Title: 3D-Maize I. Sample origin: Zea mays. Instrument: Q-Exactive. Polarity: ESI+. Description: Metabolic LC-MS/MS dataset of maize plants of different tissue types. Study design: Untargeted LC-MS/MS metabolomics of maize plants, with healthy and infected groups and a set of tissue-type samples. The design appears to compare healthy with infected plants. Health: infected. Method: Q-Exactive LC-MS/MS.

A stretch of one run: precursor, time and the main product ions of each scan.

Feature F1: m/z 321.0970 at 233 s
  161.0598/9999
  162.0631/1305
  175.0780/2805
  201.0546/3081
  205.0497/2213
  219.0659/918
  229.0532/1278
  247.0600/2030
  303.0869/1097
  321.0978/1023

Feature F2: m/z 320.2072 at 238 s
  91.0556/1261
  160.1145/1210
  161.0597/9999
  175.0779/2663
  201.0548/3525
  205.0499/1628
  229.0533/1095
  247.0602/2898
  277.1129/1004
  303.0910/1220

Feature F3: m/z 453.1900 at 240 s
  81.0709/112
  101.0607/195
  270.0809/103
  383.4170/107
  413.2715/140
  415.9723/110
  453.1879/9999

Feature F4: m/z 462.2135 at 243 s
  111.0455/957
  119.0858/9999
  120.0905/967
  129.0564/1015
  133.0651/2130
  135.0821/1398
  147.0653/2541
  149.0597/1929
  165.0569/821
  311.1180/749

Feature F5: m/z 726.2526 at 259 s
  147.0441/9999
  148.0489/1196
  221.0832/729
  293.0840/1411
  307.1015/1670
  308.0709/688
  323.0966/2090
  325.1071/2566
  351.0858/9564
  352.0886/2524

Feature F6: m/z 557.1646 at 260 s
  117.0925/390
  145.0302/2517
  146.0329/301
  169.0498/1909
  177.0546/9999
  178.0595/683
  192.9309/300
  257.1063/293
  303.0859/274
  351.8193/301

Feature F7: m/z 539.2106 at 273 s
  131.0869/403
  296.3499/397
  345.1028/1916
  539.2086/9999

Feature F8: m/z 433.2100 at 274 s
  83.0506/790
  111.0445/1296
  147.0461/1368
  155.0703/9999
  156.0739/1084
  173.0809/1733
  217.1105/1656
  389.1822/849
  403.1095/671
  433.2064/3647

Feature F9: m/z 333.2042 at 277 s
  81.0711/4698
  87.0453/4391
  109.1027/4157
  123.1179/4333
  137.0611/5279
  167.0718/3554
  202.1098/4492
  264.1362/4592
  287.1200/3534
  315.1979/9999

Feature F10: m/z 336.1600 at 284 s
  81.0712/440
  123.1170/1640
  124.1138/3086
  125.1168/173
  136.0524/9999
  137.0558/711
  138.0495/2059
  162.0701/467
  242.1384/827
  336.1559/1654

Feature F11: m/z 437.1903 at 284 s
  81.0712/2296
  146.9840/1472
  149.0233/9999
  157.0851/2352
  178.1267/1504
  277.8877/1562
  337.1436/4636

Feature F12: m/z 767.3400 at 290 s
  184.0759/156
  195.0028/2381
  421.1400/149
  461.1282/185
  537.3051/1382
  538.3173/644
  699.3560/9999
  700.3594/4663
  701.3604/816
  721.3445/164
